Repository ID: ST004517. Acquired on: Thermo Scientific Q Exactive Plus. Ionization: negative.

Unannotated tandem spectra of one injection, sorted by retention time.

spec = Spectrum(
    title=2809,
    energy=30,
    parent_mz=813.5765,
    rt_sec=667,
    mz=[405.265, 406.268, 407.280],
    intensity=[100, 14, 27]
)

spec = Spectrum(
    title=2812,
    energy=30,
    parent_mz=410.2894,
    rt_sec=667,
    mz=[96.960, 328.266, 344.265, 346.276, 348.290, 366.301, 374.269, 410.289],
    intensity=[1, 1, 1, 1, 1, 1, 1, 100]
)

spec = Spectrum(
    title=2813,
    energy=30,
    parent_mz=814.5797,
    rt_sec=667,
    mz=[407.280],
    intensity=[100]
)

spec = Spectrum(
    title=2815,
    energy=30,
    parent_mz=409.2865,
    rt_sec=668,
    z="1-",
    mz=[327.261, 345.271, 347.286, 355.255, 365.297, 373.266, 409.286],
    intensity=[1, 1, 1, 1, 1, 1, 100]
)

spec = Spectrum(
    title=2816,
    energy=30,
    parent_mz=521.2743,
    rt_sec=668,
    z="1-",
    mz=[56.924, 68.996, 74.025, 112.986],
    intensity=[7, 53, 10, 100]
)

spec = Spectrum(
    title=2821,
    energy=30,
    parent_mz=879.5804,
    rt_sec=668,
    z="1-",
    mz=[96.960, 471.242, 472.245],
    intensity=[18, 100, 18]
)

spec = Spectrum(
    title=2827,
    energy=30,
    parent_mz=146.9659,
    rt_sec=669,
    mz=[61.988, 102.949],
    intensity=[100, 8]
)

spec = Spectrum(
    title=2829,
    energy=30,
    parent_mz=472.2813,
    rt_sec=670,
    mz=[96.960, 98.956],
    intensity=[100, 6]
)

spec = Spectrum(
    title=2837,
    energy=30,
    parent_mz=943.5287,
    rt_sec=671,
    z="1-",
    mz=[67.890, 96.960, 471.242, 472.246, 551.200],
    intensity=[4, 19, 100, 15, 5]
)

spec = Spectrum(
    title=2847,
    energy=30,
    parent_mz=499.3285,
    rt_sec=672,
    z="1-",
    mz=[61.988, 74.029, 113.099, 323.852, 357.712, 499.335],
    intensity=[14, 10, 15, 11, 12, 100]
)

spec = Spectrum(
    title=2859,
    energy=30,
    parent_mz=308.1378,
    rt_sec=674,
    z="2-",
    mz=[50.378, 53.105, 64.830, 70.629, 71.709, 79.957, 96.960, 142.246, 293.115, 308.138, 519.314, 579.224, 592.695],
    intensity=[1, 1, 1, 1, 1, 1, 4, 1, 2, 100, 2, 1, 1]
)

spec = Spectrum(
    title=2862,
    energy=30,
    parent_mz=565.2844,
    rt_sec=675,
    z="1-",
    mz=[96.960, 243.153, 321.872, 565.284],
    intensity=[1, 1, 1, 100]
)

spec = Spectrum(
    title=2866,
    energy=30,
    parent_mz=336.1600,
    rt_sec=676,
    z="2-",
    mz=[60.014, 70.630, 71.014, 75.009, 85.030, 85.034, 87.009, 96.960, 112.016, 113.024, 121.679, 146.938, 161.594, 163.591, 234.185, 317.505, 332.341, 336.160, 452.147, 463.292, 479.283, 497.297, 498.295, 520.435, 528.871],
    intensity=[1, 1, 2, 12, 8, 1, 2, 26, 6, 3, 1, 2, 1, 1, 1, 2, 1, 100, 1, 2, 4, 9, 2, 2, 2]
)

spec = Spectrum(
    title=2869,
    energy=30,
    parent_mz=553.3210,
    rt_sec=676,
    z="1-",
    mz=[61.479, 61.483, 67.828, 96.960, 553.321],
    intensity=[1, 5, 4, 1, 100]
)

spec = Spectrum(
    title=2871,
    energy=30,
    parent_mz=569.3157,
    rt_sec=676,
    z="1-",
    mz=[61.989, 79.957, 80.964, 96.960, 181.128, 283.817, 569.316],
    intensity=[1, 2, 1, 2, 1, 1, 100]
)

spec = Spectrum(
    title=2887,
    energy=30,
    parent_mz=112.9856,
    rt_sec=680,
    mz=[68.127, 68.131, 97.436, 97.441],
    intensity=[35, 100, 23, 45]
)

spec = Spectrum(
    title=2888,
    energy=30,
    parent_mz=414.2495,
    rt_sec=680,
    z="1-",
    mz=[61.988, 67.994, 67.998, 84.009, 120.012, 162.069, 176.009, 177.801, 212.844, 329.234, 351.774, 378.767],
    intensity=[100, 35, 25, 63, 65, 9, 8, 8, 9, 25, 9, 9]
)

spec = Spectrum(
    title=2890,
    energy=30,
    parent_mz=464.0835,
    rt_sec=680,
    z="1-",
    mz=[61.988, 68.055, 74.025, 96.960, 401.089],
    intensity=[100, 22, 6, 19, 6]
)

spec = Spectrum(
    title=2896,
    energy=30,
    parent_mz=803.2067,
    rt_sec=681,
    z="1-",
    mz=[103.928, 121.029, 170.094, 225.057, 313.072, 315.014, 398.264, 400.651, 401.088, 487.015, 772.756],
    intensity=[6, 77, 8, 9, 41, 8, 8, 10, 100, 8, 15]
)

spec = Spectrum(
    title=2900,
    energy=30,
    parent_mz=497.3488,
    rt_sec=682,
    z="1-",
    mz=[67.937, 67.941, 96.961, 135.890, 138.890, 172.023, 247.124, 321.703, 379.681, 453.324, 497.348],
    intensity=[44, 44, 11, 9, 10, 10, 10, 13, 12, 12, 100]
)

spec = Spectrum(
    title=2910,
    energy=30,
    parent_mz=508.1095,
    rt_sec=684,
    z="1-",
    mz=[61.988, 96.960, 379.043],
    intensity=[100, 14, 6]
)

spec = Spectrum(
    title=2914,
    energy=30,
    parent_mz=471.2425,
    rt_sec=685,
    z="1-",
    mz=[67.998, 96.960, 98.956, 98.964, 425.283, 471.238],
    intensity=[10, 46, 19, 4, 5, 100]
)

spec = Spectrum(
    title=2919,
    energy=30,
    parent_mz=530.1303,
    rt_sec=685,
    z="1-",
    mz=[61.988, 70.907, 84.009, 96.960, 178.201, 191.783, 441.444, 463.308],
    intensity=[19, 5, 100, 14, 5, 6, 6, 10]
)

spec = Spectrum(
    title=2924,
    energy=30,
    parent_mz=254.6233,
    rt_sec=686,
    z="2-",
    mz=[74.025, 96.960, 254.623, 435.221, 436.224],
    intensity=[100, 57, 89, 42, 10]
)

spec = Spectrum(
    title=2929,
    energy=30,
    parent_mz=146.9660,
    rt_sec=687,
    mz=[61.988, 87.925, 102.949, 123.946],
    intensity=[100, 7, 19, 6]
)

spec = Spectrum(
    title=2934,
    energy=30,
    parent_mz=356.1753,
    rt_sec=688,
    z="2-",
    mz=[50.886, 52.524, 60.006, 62.005, 69.546, 69.549, 75.009, 78.466, 85.029, 87.009, 95.014, 97.442, 113.024, 121.029, 168.412, 237.072, 322.610, 327.051, 342.074, 347.171, 356.175, 537.326, 538.328, 637.342],
    intensity=[2, 1, 1, 1, 2, 2, 17, 1, 7, 2, 2, 2, 3, 5, 1, 1, 2, 11, 4, 2, 100, 16, 5, 4]
)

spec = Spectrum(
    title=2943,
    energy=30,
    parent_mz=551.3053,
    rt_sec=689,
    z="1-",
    mz=[61.988, 64.990, 79.957, 96.960, 119.877, 225.008, 353.395, 551.306],
    intensity=[3, 1, 1, 4, 1, 1, 1, 100]
)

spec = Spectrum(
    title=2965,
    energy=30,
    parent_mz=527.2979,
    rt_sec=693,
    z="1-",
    mz=[61.988, 63.004, 68.022, 74.025, 96.960, 127.117, 178.935, 226.037, 363.254, 367.766, 401.090, 464.302, 485.395],
    intensity=[100, 7, 41, 10, 32, 6, 6, 6, 8, 8, 9, 66, 7]
)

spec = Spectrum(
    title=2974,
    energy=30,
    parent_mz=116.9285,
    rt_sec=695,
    mz=[56.109, 56.837, 69.232, 72.052, 90.279, 97.439, 100.012],
    intensity=[34, 36, 100, 43, 37, 67, 44]
)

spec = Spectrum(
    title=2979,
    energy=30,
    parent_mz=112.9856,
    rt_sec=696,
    mz=[50.632, 51.404, 53.510],
    intensity=[100, 83, 87]
)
